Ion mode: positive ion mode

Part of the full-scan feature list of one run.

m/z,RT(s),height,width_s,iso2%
564.155,1007,7.5e1,3,-
551.147,1007,7.2e1,6,-
552.147,1007,5.3e1,7,-
568.541,1007,5.1e1,7,-
526.486,1007,4.1e1,6,-
575.489,1007,2.8e1,3,-
503.075,1007,2.7e1,5,-
655.532,1007,1.5e1,6,-
136.024,1007,1.2e1,4,-
568.529,1008,5.6e1,8,-
545.081,1008,4.8e1,6,-
653.636,1008,2.0e1,6,-
457.296,1008,1.6e1,5,-
520.110,1008,5.8e1,4,-
618.549,1008,5.5e1,5,-
647.581,1008,3.1e1,4,-
508.444,1008,2.7e1,7,-
512.481,1008,2.6e1,5,-
684.579,1008,2.3e1,5,-
668.598,1008,2.2e1,5,-
496.448,1008,1.9e1,7,-
704.652,1009,2.4e1,3,-
559.061,1009,2.3e1,4,-
644.560,1009,4.4e1,13,-
588.509,1009,4.3e1,7,-
441.281,1009,4.1e1,10,-
583.553,1009,3.4e1,6,-
642.563,1009,3.2e1,4,-
601.491,1009,2.3e1,4,-
656.567,1009,2.3e1,5,-
696.609,1009,1.9e1,6,-
559.344,1009,1.4e1,6,-
604.540,1010,6.3e1,9,-
265.959,1010,5.1e1,4,-
652.620,1010,3.5e1,4,-
560.484,1010,3.3e1,5,-
577.514,1010,2.8e1,5,-
615.508,1010,2.8e1,8,-
519.420,1010,1.7e1,3,-
734.684,1010,1.4e1,4,-
606.546,1010,7.2e1,3,-
578.522,1010,6.1e1,5,-
593.535,1010,4.5e1,9,-
526.499,1010,3.9e1,10,-
579.518,1010,3.7e1,5,-
621.386,1010,3.3e1,6,-
658.579,1011,4.0e1,5,-
534.460,1011,2.8e1,3,-
599.465,1011,2.6e1,9,-
405.270,1011,1.7e1,5,-
539.505,1011,2.6e1,4,-
520.438,1011,2.5e1,4,-
430.883,1011,2.4e1,5,-
365.871,1012,1.3e1,4,-
662.603,1012,6.1e1,10,-
616.533,1012,4.7e1,7,-
536.476,1012,4.5e1,11,-
215.124,1012,3.0e1,13,-
724.615,1012,1.6e1,8,-
607.547,1013,3.8e1,5,-
644.567,1013,3.7e1,4,-
637.586,1013,3.4e1,4,-
704.642,1013,3.4e1,5,-
553.508,1013,2.9e1,4,-
443.309,1013,2.0e1,5,-
146.981,1013,1.8e1,3,-
608.569,1013,7.4e1,15,-
652.630,1013,3.8e1,3,-
534.474,1013,3.5e1,5,-
688.618,1013,3.2e1,4,-
628.535,1013,3.1e1,5,-
684.588,1013,2.9e1,6,-
584.572,1013,2.4e1,3,-
149.023,1013,1.9e1,4,-
273.157,1014,4.3e1,5,-
548.486,1014,4.0e1,7,-
391.262,1014,3.3e1,4,-
600.506,1014,3.2e1,3,-
362.917,1014,2.9e1,4,-
700.610,1014,2.8e1,7,-
547.457,1014,2.2e1,3,-
480.431,1014,1.3e1,4,-
620.576,1014,6.8e1,5,-
582.554,1014,6.0e1,8,-
565.510,1014,4.8e1,13,-
605.539,1014,3.4e1,9,-
597.571,1014,2.4e1,13,-
659.578,1014,1.9e1,7,-
343.967,1014,1.2e1,4,-
564.511,1015,6.3e1,10,-
522.473,1015,4.1e1,5,-
605.530,1015,3.8e1,11,-
549.481,1015,2.9e1,5,-
569.541,1015,2.5e1,4,-
636.597,1015,5.9e1,3,-
522.462,1015,3.5e1,4,-
670.583,1015,2.6e1,6,-
229.139,1015,2.4e1,5,-
146.985,1015,2.2e1,7,-
555.523,1015,2.1e1,8,-
